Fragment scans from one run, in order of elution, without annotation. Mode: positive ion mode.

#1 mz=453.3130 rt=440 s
-----
- 58.0448:2%
- 80.0568:2%
- 87.0470:2%
- 89.0629:12%
- 102.0697:2%
- 124.0839:3%
- 133.0915:12%
- 134.0933:2%
- 144.0810:4%
- 177.1177:6%
- 207.0640:2%
- 233.0787:3%
- 251.0926:4%
- 262.1373:1%
- 277.1082:4%
- 289.1723:2%
- 296.2061:3%
- 321.1363:2%
- 333.2004:2%
- 377.2317:1%
- 428.2910:3%
- 428.7918:3%
- 437.2496:1%
- 450.3026:53%
- 450.8051:33%
- 451.2194:2%
- 451.3022:8%
- 451.8097:3%
- 453.3108:100%
-----

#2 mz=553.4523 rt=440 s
-----
- 85.0906:4%
- 85.1032:14%
- 89.0628:66%
- 90.0665:4%
- 99.1205:4%
- 107.0744:5%
- 113.1368:8%
- 117.0951:8%
- 127.1528:4%
- 133.0908:100%
- 134.0922:8%
- 144.0828:4%
- 175.1054:3%
- 177.1192:38%
- 178.1216:6%
- 183.2202:8%
- 221.1458:11%
- 227.2450:5%
- 271.2716:5%
- 283.1893:6%
- 289.1792:3%
- 296.2055:6%
- 327.2192:3%
- 340.2332:6%
- 371.2445:10%
- 377.2334:4%
- 384.2607:14%
- 550.3641:3%
- 551.3728:35%
-----

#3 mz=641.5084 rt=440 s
-----
- 71.0875:4%
- 85.1035:7%
- 87.0474:5%
- 89.0625:41%
- 111.1187:3%
- 113.1368:5%
- 117.0950:6%
- 127.1515:7%
- 131.0756:3%
- 133.0912:100%
- 134.0957:8%
- 141.1671:4%
- 177.1199:38%
- 178.1228:5%
- 183.2188:12%
- 221.1499:6%
- 227.2441:2%
- 271.2781:2%
- 283.1844:2%
- 315.2998:6%
- 340.2326:3%
- 362.2475:2%
- 371.2464:3%
- 459.2946:6%
- 469.2763:3%
- 470.2817:4%
- 472.3138:7%
- 472.8160:6%
- 473.3267:2%
- 597.4813:2%
- 598.4860:2%
- 638.4124:3%
- 639.4208:11%
- 639.9061:2%
-----

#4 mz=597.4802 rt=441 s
-----
- 71.0881:7%
- 85.1033:12%
- 89.0626:44%
- 99.1194:3%
- 107.0704:2%
- 111.1199:7%
- 113.1340:7%
- 117.0951:4%
- 125.1356:3%
- 127.1529:8%
- 131.0748:4%
- 133.0908:100%
- 134.0929:7%
- 141.1697:5%
- 149.0657:4%
- 173.1071:2%
- 175.1004:4%
- 177.1192:45%
- 178.1226:3%
- 183.2171:7%
- 221.1473:8%
- 265.1767:2%
- 318.2177:6%
- 327.2156:2%
- 362.2478:2%
- 371.2488:2%
- 381.1086:4%
- 415.2685:6%
- 416.2796:4%
- 425.2538:2%
- 428.2876:12%
- 428.7865:6%
- 429.2917:4%
- 594.4047:4%
- 595.4086:13%
- 597.4826:5%
-----

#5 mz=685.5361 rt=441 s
-----
- 71.0876:5%
- 85.1040:12%
- 87.0456:5%
- 89.0623:47%
- 99.1191:4%
- 111.1192:5%
- 113.1369:7%
- 117.0936:6%
- 125.1332:3%
- 127.1527:9%
- 131.0763:4%
- 133.0910:100%
- 134.0956:10%
- 141.1653:3%
- 175.1047:4%
- 177.1188:52%
- 178.1249:4%
- 183.2172:15%
- 221.1477:8%
- 227.2457:4%
- 239.1595:3%
- 265.1777:4%
- 271.2759:4%
- 309.2037:4%
- 315.2979:6%
- 362.2484:5%
- 385.1942:5%
- 428.2924:4%
- 450.3042:7%
- 450.8033:4%
- 503.3238:6%
- 619.4619:3%
- 641.5067:3%
- 682.4255:6%
- 683.4594:12%
- 685.5463:5%
-----

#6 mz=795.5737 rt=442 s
-----
- 133.0918:1%
- 795.5743:100%
-----

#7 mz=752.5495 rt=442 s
-----
- 751.5466:100%
- 752.5500:36%
-----

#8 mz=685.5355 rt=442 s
-----
- 71.0885:4%
- 85.1039:6%
- 87.0475:6%
- 89.0622:42%
- 90.0674:3%
- 97.1047:3%
- 99.1211:4%
- 107.0748:2%
- 111.1177:3%
- 113.1375:5%
- 117.0952:8%
- 127.1541:7%
- 131.0722:2%
- 133.0908:100%
- 134.0934:7%
- 135.1020:3%
- 175.1046:4%
- 177.1201:50%
- 178.1231:4%
- 183.2180:16%
- 184.2191:3%
- 221.1460:13%
- 227.2468:5%
- 265.1757:2%
- 271.2766:5%
- 272.2778:2%
- 283.1897:3%
- 315.3030:4%
- 385.1870:3%
- 503.3252:5%
- 504.3226:2%
- 651.4018:2%
- 682.4747:5%
- 683.4635:6%
- 685.5396:6%
-----

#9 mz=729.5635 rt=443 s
-----
- 85.1032:8%
- 87.0471:4%
- 89.0625:37%
- 90.0675:2%
- 97.1057:2%
- 99.1215:4%
- 113.1355:7%
- 117.0946:8%
- 127.1522:6%
- 131.0742:5%
- 133.0906:100%
- 134.0938:8%
- 141.1686:4%
- 175.1017:4%
- 177.1189:44%
- 178.1218:4%
- 183.2183:17%
- 221.1458:6%
- 227.2495:4%
- 239.1539:2%
- 265.1765:3%
- 271.2737:5%
- 309.2033:2%
- 315.3042:6%
- 316.3063:2%
- 384.2614:4%
- 385.1962:2%
- 406.2758:2%
- 406.7744:2%
- 547.3505:5%
- 663.4790:3%
- 695.4193:2%
- 697.4230:3%
- 726.4969:4%
- 727.4768:2%
- 729.5652:3%
-----

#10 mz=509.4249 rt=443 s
-----
- 71.0878:12%
- 85.1039:18%
- 87.0480:5%
- 89.0625:96%
- 90.0670:5%
- 99.1197:7%
- 107.0736:4%
- 111.1204:6%
- 113.1359:6%
- 117.0945:5%
- 131.0741:5%
- 133.0907:100%
- 134.0883:4%
- 135.1081:3%
- 149.0626:3%
- 177.1181:41%
- 178.1243:4%
- 179.1285:4%
- 183.2217:11%
- 221.1434:5%
- 239.1605:4%
- 274.1899:4%
- 283.1887:8%
- 289.1755:3%
- 296.2047:4%
- 327.2135:10%
- 333.1988:12%
- 340.7264:5%
- 362.2407:3%
- 419.2389:6%
- 433.2193:6%
- 463.2682:5%
- 475.2919:4%
- 507.3469:20%
- 509.4199:5%
-----

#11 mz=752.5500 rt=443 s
-----
- 751.5463:100%
- 752.5497:37%
-----

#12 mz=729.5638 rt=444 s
-----
- 71.0880:4%
- 85.1034:8%
- 87.0464:6%
- 89.0624:44%
- 99.1155:3%
- 107.0732:2%
- 113.1363:6%
- 117.0953:6%
- 127.1536:3%
- 131.0731:3%
- 133.0910:100%
- 134.0938:4%
- 141.1670:5%
- 175.1062:7%
- 177.1196:48%
- 178.1227:5%
- 183.2197:15%
- 219.1299:3%
- 221.1479:9%
- 227.2455:6%
- 265.1757:4%
- 271.2754:5%
- 309.2019:3%
- 315.3038:10%
- 316.3150:3%
- 371.2415:2%
- 384.2544:2%
- 406.2761:4%
- 503.3243:2%
- 547.3534:5%
- 663.4838:2%
- 685.5389:2%
- 697.4235:2%
- 726.5031:5%
- 727.4874:3%
- 729.5649:7%
-----

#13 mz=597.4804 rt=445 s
-----
- 71.0862:4%
- 85.1035:15%
- 87.0484:5%
- 89.0626:66%
- 97.1050:2%
- 99.1211:8%
- 107.0750:2%
- 111.1221:2%
- 113.1357:5%
- 117.0948:10%
- 127.1530:6%
- 131.0753:4%
- 133.0907:100%
- 134.0958:9%
- 135.1061:2%
- 141.1685:5%
- 177.1195:48%
- 178.1225:5%
- 183.2181:12%
- 184.2217:2%
- 221.1462:8%
- 227.2468:6%
- 271.2732:4%
- 283.1835:4%
- 315.3018:3%
- 318.2197:4%
- 327.2139:2%
- 340.2350:3%
- 362.2482:3%
- 362.7476:3%
- 371.2417:4%
- 384.2608:4%
- 415.2702:7%
- 428.2820:3%
- 553.4559:4%
- 597.4760:3%
-----

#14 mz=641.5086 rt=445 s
-----
- 71.0845:2%
- 85.1034:9%
- 87.0468:5%
- 89.0627:58%
- 90.0670:3%
- 97.1050:3%
- 99.1196:4%
- 111.1211:3%
- 113.1361:7%
- 117.0946:9%
- 127.1528:8%
- 131.0751:6%
- 133.0907:100%
- 134.0950:10%
- 141.1678:6%
- 175.1037:4%
- 177.1194:45%
- 178.1234:4%
- 183.2179:18%
- 221.1461:8%
- 227.2471:5%
- 239.1599:2%
- 265.1743:3%
- 271.2743:6%
- 315.2995:5%
- 325.2122:86%
- 326.2168:14%
- 327.2154:4%
- 337.1184:60%
- 338.1209:12%
- 340.2337:6%
- 428.2857:2%
- 459.2984:5%
- 472.3193:2%
- 638.4378:3%
- 641.5085:3%
-----

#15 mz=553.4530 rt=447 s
-----
- 71.0883:6%
- 85.1038:12%
- 87.0467:3%
- 89.0626:70%
- 97.1055:3%
- 99.1201:6%
- 111.1203:5%
- 113.1377:5%
- 117.0947:6%
- 127.1539:6%
- 131.0732:3%
- 133.0905:100%
- 134.0947:9%
- 135.1001:2%
- 141.1696:3%
- 177.1183:43%
- 178.1252:5%
- 183.2174:5%
- 184.2236:2%
- 195.1312:3%
- 221.1462:6%
- 227.2518:3%
- 239.1589:3%
- 271.2750:2%
- 283.1887:3%
- 296.2057:4%
- 296.7092:2%
- 318.2191:7%
- 327.2148:6%
- 340.2344:47%
- 340.7339:19%
- 341.2356:7%
- 371.2434:10%
-----

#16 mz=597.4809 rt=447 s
-----
- 71.0875:5%
- 85.1038:12%
- 87.0464:5%
- 89.0626:54%
- 90.0667:4%
- 97.1048:3%
- 99.1202:4%
- 111.1222:4%
- 113.1353:5%
- 117.0939:6%
- 127.1526:7%
- 131.0739:2%
- 133.0910:100%
- 134.0948:8%
- 141.1683:3%
- 177.1189:44%
- 178.1228:4%
- 183.2197:12%
- 221.1489:7%
- 227.2486:4%
- 271.2762:3%
- 315.3020:3%
- 318.2189:3%
- 327.2117:3%
- 340.2364:3%
- 362.2482:3%
- 371.2427:4%
- 384.2618:27%
- 384.7614:13%
- 385.2611:4%
- 386.1756:2%
- 415.2723:7%
- 531.4083:2%
- 553.4513:3%
- 594.4195:2%
- 597.4775:4%
-----

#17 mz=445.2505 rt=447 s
-----
- 179.0757:3%
- 259.0452:3%
- 315.1102:4%
- 333.1213:2%
- 389.1860:5%
- 443.3525:100%
- 445.2509:11%
-----

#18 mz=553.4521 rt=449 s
-----
- 71.0887:4%
- 85.1041:14%
- 87.0453:4%
- 89.0622:59%
- 90.0663:4%
- 97.1042:3%
- 99.1202:6%
- 107.0723:3%
- 111.1217:6%
- 113.1358:6%
- 117.0956:7%
- 127.1535:5%
- 133.0906:100%
- 134.0935:9%
- 141.1707:2%
- 177.1193:35%
- 178.1217:4%
- 183.2182:10%
- 221.1460:6%
- 227.2450:3%
- 239.1565:4%
- 252.1758:2%
- 271.2743:2%
- 283.1886:4%
- 296.2050:6%
- 318.2180:4%
- 327.2149:3%
- 340.2333:27%
- 340.7342:11%
- 341.2281:5%
- 371.2409:9%
- 509.4184:2%
-----

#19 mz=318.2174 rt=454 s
-----
- 100.9918:6%
- 105.0374:15%
- 106.0389:4%
- 145.0251:7%
- 148.0631:10%
- 149.0659:31%
- 150.0671:23%
- 151.0723:5%
- 161.0698:29%
- 163.0334:19%
- 164.0378:5%
- 174.0783:5%
- 181.0455:16%
- 183.0840:12%
- 189.0523:8%
- 205.0974:16%
- 207.0628:36%
- 225.0763:6%
- 227.1129:25%
- 233.0799:18%
- 251.0901:39%
- 252.1815:4%
- 277.1048:24%
- 296.2048:23%
- 301.2109:5%
- 318.2174:100%
-----

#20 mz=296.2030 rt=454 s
-----
- 109.1042:6%
- 119.0067:6%
- 126.0480:8%
- 137.0163:5%
- 139.0583:9%
- 145.0221:16%
- 148.0620:13%
- 161.0707:42%
- 163.0351:33%
- 164.0390:5%
- 181.0467:21%
- 183.0843:37%
- 189.0525:14%
- 205.0993:29%
- 207.0607:42%
- 225.0730:23%
- 233.0775:39%
- 251.0899:61%
- 252.0938:5%
- 259.0935:6%
- 274.1893:9%
- 277.1064:27%
- 293.2119:6%
- 296.2044:100%
-----

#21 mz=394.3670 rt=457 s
-----
- 71.0860:15%
- 85.1036:39%
- 89.0620:100%
- 133.0904:86%
- 151.1024:58%
- 177.1190:24%
- 195.1274:82%
- 196.1312:18%
- 295.0771:19%
-----

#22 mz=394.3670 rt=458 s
-----
- 89.0608:85%
- 113.1368:13%
- 133.0919:100%
- 151.1005:26%
- 177.1196:15%
- 195.1295:89%
- 377.3359:24%
-----

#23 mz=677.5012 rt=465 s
-----
- 337.1155:14%
- 338.1190:2%
- 365.0913:1%
- 365.1476:28%
- 366.1523:7%
- 367.1617:1%
- 631.3976:1%
- 675.4802:1%
- 677.5015:100%
-----

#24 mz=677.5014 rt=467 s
-----
- 337.1164:16%
- 338.1184:3%
- 365.1479:33%
- 366.1503:7%
- 367.1528:1%
- 675.4830:2%
- 677.5006:100%
-----

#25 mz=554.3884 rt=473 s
-----
- 551.3951:3%
- 551.6482:2%
- 551.8823:2%
- 552.3710:2%
- 552.4099:2%
- 554.3871:100%
-----

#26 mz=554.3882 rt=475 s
-----
- 551.3813:5%
- 554.3880:100%
-----

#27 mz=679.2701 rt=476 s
-----
- 337.1155:49%
- 338.1185:11%
- 365.1464:100%
- 366.1510:31%
- 367.1550:2%
- 677.5022:60%
-----

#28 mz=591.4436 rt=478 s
-----
- 411.3750:99%
- 412.3787:34%
- 413.3819:7%
- 429.3868:5%
- 430.3882:2%
- 589.3406:3%
- 589.4453:100%
- 591.4482:8%
-----

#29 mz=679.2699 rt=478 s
-----
- 337.1154:46%
- 338.1165:9%
- 365.1470:100%
- 366.1507:23%
- 367.1559:5%
- 677.5001:73%
-----

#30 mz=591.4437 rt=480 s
-----
- 411.3745:80%
- 412.3784:23%
- 413.3801:4%
- 589.4464:100%
- 591.4492:6%
-----

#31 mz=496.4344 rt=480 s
-----
- 133.0898:31%
- 261.1230:32%
- 383.1410:37%
- 439.2093:96%
- 493.3409:100%
- 494.3434:87%
-----

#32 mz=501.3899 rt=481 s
-----
- 415.1959:4%
- 433.2070:7%
- 434.2151:2%
- 451.2134:5%
- 499.3884:25%
- 501.3903:100%
-----

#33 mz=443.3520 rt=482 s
-----
- 105.0362:5%
- 133.1055:6%
- 389.1841:7%
- 441.3332:14%
- 443.3455:100%
-----

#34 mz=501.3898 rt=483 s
-----
- 415.1960:5%
- 433.2037:5%
- 442.2221:1%
- 443.2264:1%
- 451.2140:3%
- 498.2932:4%
- 499.3003:2%
- 499.3880:21%
- 501.3899:100%
-----

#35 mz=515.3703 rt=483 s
-----
- 397.2891:6%
- 477.3445:4%
- 512.3761:4%
- 513.3776:26%
- 515.3729:100%
-----

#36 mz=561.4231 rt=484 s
-----
- 117.0947:7%
- 325.2047:5%
- 337.1110:4%
- 559.3980:100%
-----

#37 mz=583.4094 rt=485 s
-----
- 177.1166:2%
- 267.1639:2%
- 580.3903:5%
- 580.9019:2%
- 581.3705:3%
- 583.4070:100%
-----

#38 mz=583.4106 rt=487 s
-----
- 117.0910:1%
- 337.1152:1%
- 580.4026:2%
- 580.8970:2%
- 581.3090:2%
- 583.4090:100%
-----

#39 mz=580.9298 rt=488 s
-----
- 337.1149:65%
- 389.2661:40%
- 577.3859:62%
- 579.3787:100%
-----

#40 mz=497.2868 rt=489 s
-----
- 261.1162:8%
- 269.1448:10%
- 311.0820:6%
- 329.0928:6%
- 365.1995:8%
- 385.1590:25%
- 433.2073:5%
- 441.2204:49%
- 442.2263:22%
- 495.2722:16%
- 495.3522:8%
- 497.2863:100%
-----

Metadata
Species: Homo sapiens
Instrument: maXis
Study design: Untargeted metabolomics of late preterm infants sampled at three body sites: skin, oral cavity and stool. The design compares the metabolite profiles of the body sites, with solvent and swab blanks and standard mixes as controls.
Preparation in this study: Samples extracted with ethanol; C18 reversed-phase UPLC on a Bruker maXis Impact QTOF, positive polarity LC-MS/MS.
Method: C18 RP-UPLC maXis Impact positive mode
Clinical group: healthy late preterm infant
Material: skin swab
Accession: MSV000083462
